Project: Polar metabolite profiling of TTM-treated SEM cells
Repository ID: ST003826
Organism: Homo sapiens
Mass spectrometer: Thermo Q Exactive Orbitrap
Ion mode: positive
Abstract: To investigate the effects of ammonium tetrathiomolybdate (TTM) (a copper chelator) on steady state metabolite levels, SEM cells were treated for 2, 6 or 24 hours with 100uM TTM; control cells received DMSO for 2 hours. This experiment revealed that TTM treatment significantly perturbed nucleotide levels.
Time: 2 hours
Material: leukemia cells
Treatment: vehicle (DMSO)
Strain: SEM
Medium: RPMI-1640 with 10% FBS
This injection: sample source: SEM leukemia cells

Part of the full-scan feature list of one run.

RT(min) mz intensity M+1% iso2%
8.72 358.116 1.7e6 13 -
8.72 277.104 1.7e6 14 -
8.72 363.071 1.4e6 - -
8.72 184.181 9.7e5 - -
8.73 336.091 4.8e6 12 6
8.73 178.072 3.6e6 7 -
8.73 408.115 2.1e6 18 -
8.73 242.067 1.5e6 - -
8.75 322.114 1.5e6 14 -
8.77 333.087 3.3e7 12 4
8.77 90.055 6.8e6 4 -
8.77 250.093 4.9e6 12 -
8.77 282.119 4.6e6 12 -
8.77 218.114 3.7e6 10 -
8.77 94.062 1.5e6 - -
8.77 223.101 1.1e6 17 -
8.77 352.125 1.0e6 - -
8.79 268.103 8.5e6 10 -
8.79 247.093 4.5e6 10 -
8.79 350.109 1.2e6 - -
8.79 129.066 1.2e6 - -
8.81 155.046 3.3e6 8 -
8.81 173.056 2.2e6 - -
8.83 170.045 1.3e6 - -
8.87 355.069 1.8e6 - -
8.91 348.071 2.1e6 12 -
8.93 170.058 5.7e6 4 -
8.93 228.111 1.7e6 - -
8.98 664.119 6.1e6 27 5
9.00 120.066 1.4e7 4 -
9.00 146.093 7.7e6 5 -
9.02 101.071 2.0e6 - -
9.02 201.051 1.6e6 - -
9.02 123.056 1.4e6 8 -
9.02 219.062 1.0e6 - -
9.04 130.050 1.2e8 5 1
9.04 171.077 3.2e6 9 -
9.04 312.093 2.1e6 11 7
9.06 147.077 1.5e8 6 1
9.06 126.022 1.6e7 3 5
9.06 84.045 7.1e6 5 -
9.08 205.130 1.5e6 8 -
9.08 169.059 1.2e6 - -
9.08 148.074 1.1e6 - -
9.10 131.054 5.7e6 - -
9.10 249.109 5.5e6 10 -
9.12 133.061 4.2e6 - -
9.21 133.061 1.0e7 4 -
9.21 342.104 1.2e6 - -
9.21 87.056 9.5e5 - -
9.23 263.088 3.4e6 9 -
9.23 190.072 2.4e6 7 -
9.25 90.055 2.8e6 - -
9.31 233.077 2.0e6 - -
9.31 363.093 1.0e6 15 -
9.37 104.071 1.4e6 - -
9.41 74.097 6.1e6 - -
9.45 192.087 5.9e6 8 -
9.45 290.099 5.0e6 13 -
9.45 298.114 3.2e6 11 -
9.47 76.040 2.5e6 - -
9.47 252.108 2.1e6 9 -
9.48 180.087 8.2e6 7 -
9.48 144.066 5.1e6 9 -
9.48 148.055 1.7e6 - -
9.50 162.077 3.1e7 6 1
9.50 102.055 1.0e7 5 -
9.50 165.089 6.2e6 - -
9.50 106.050 6.1e6 4 -
9.50 150.077 9.6e5 - -
9.52 148.061 2.3e8 6 1
9.52 212.096 1.7e7 9 1
9.52 84.045 1.2e7 5 -
9.52 156.077 3.9e6 - -
9.52 154.075 3.4e6 - -
9.52 76.040 2.5e6 - -
9.52 216.064 1.3e6 - -
9.52 118.080 1.1e6 - -
9.52 340.029 9.9e5 - -
9.56 184.067 1.2e6 - -
9.60 262.051 1.1e7 3 4
9.60 399.146 9.8e6 16 -
9.60 367.140 7.9e6 10 2
9.60 270.149 3.5e6 - -
9.60 206.056 2.3e6 6 -
9.64 184.081 1.2e6 - -
9.68 176.104 1.7e6 - -
9.68 118.050 1.1e6 - -
9.70 136.061 2.4e7 5 1
9.70 159.077 1.6e6 - -
9.71 176.056 1.7e6 - -
9.73 134.045 2.4e6 - -
9.73 688.137 2.4e6 29 13
9.73 527.054 1.6e6 23 -
9.73 184.067 1.2e6 - -
9.77 505.071 3.6e7 19 7
9.77 508.075 5.4e6 17 10
9.77 328.125 3.7e6 - -
9.77 200.056 2.0e6 - -
9.79 184.074 2.4e8 5 1
9.79 125.000 1.5e6 - -
9.83 398.083 1.2e6 15 -
9.85 220.082 3.7e6 11 -
9.85 178.072 2.1e6 7 -
9.85 242.127 1.7e6 12 -
9.85 184.083 1.6e6 - -
9.85 194.067 1.1e6 - -
9.87 428.038 4.4e6 13 4
9.87 275.088 1.2e6 12 -
9.89 250.093 4.3e6 11 -
9.98 205.083 3.4e6 10 -
10.00 104.107 3.6e7 0 -
10.00 105.111 2.1e6 - -
10.00 204.087 1.7e6 12 20
10.00 166.064 1.4e6 - -
10.02 120.066 6.1e6 5 -
10.02 608.091 3.2e6 22 6
10.04 166.072 1.7e8 6 1
10.04 773.155 9.9e5 26 -
10.08 166.079 1.1e6 - -
10.16 318.083 1.2e6 12 -
10.23 146.981 1.0e6 - -
10.25 230.067 4.1e6 11 -
10.25 102.128 1.5e6 - -
10.27 249.046 9.8e5 - -
10.31 217.083 1.2e6 - -
10.33 284.098 4.9e6 10 -
10.35 238.093 7.7e6 9 1
10.35 293.099 1.2e6 13 -
10.35 114.092 1.1e6 - -
10.41 314.109 5.6e6 12 -
10.41 263.124 3.3e6 10 -
10.56 308.098 1.4e6 15 -
10.56 275.088 1.2e6 - -
10.60 236.077 9.9e6 8 1
10.60 266.088 3.0e6 10 -
10.60 338.109 1.4e6 - -
10.62 272.077 2.9e6 14 -
10.64 224.077 3.9e6 - -
10.70 278.088 1.7e6 14 -
10.72 508.005 2.0e7 12 3
10.72 529.972 3.2e6 31 17
10.72 571.001 1.8e6 32 18
10.81 136.062 1.1e6 - -
10.81 261.072 9.7e5 - -
10.83 197.093 1.2e6 - -
10.85 358.135 2.8e6 15 -
10.85 142.050 1.1e6 - -
10.87 206.067 8.9e6 8 -
10.87 330.104 3.3e6 11 16
10.87 277.056 1.1e6 14 -
10.87 136.062 1.1e6 - -
10.91 254.088 5.5e6 10 3
10.91 335.059 2.4e6 12 -
10.91 368.120 2.1e6 - -
10.91 405.011 2.1e6 13 -
10.91 584.091 1.2e6 20 -
10.93 210.062 3.3e6 8 -
10.93 294.083 1.4e6 10 -
10.93 342.140 1.1e6 15 -
10.93 282.083 9.5e5 - -
10.97 180.051 1.6e6 - -
11.04 191.067 1.2e6 - -
11.10 264.072 1.5e7 10 2
11.10 258.062 1.1e6 14 -
11.20 362.120 1.2e6 13 -
11.22 169.098 3.5e6 8 -
11.22 360.115 1.6e6 12 -
11.22 365.070 1.4e6 13 -
11.22 251.088 1.3e6 8 -
11.22 139.087 1.0e6 - -
11.24 305.099 1.5e6 12 -
11.26 388.146 1.6e6 16 -
11.26 307.067 1.1e6 12 -
11.35 260.041 1.1e6 10 -
11.59 278.088 1.1e7 10 2
11.67 164.067 1.6e6 10 13
11.69 123.041 2.2e6 13 -
11.69 195.026 1.3e6 - -
11.78 484.978 3.0e6 11 5
11.78 502.004 2.0e6 10 4
11.80 117.114 1.2e6 - -
11.90 215.017 1.2e6 7 -
11.96 180.087 5.2e6 7 -
11.96 162.077 4.7e6 7 -
12.02 199.108 5.1e6 10 -
12.02 213.088 9.8e5 - -
12.08 74.097 6.6e6 - -
12.08 483.994 1.8e6 10 4
12.08 250.056 1.5e6 9 -
12.15 74.097 7.0e6 - -
12.27 74.097 7.7e6 - -
12.72 74.097 7.9e6 - -
12.72 524.000 1.4e6 12 -
12.76 74.097 7.1e6 - -
13.02 155.082 2.4e6 - -
13.04 229.119 1.5e6 - -
13.22 74.097 8.0e6 - -
13.32 74.097 8.6e6 - -
13.59 74.097 9.2e6 - -
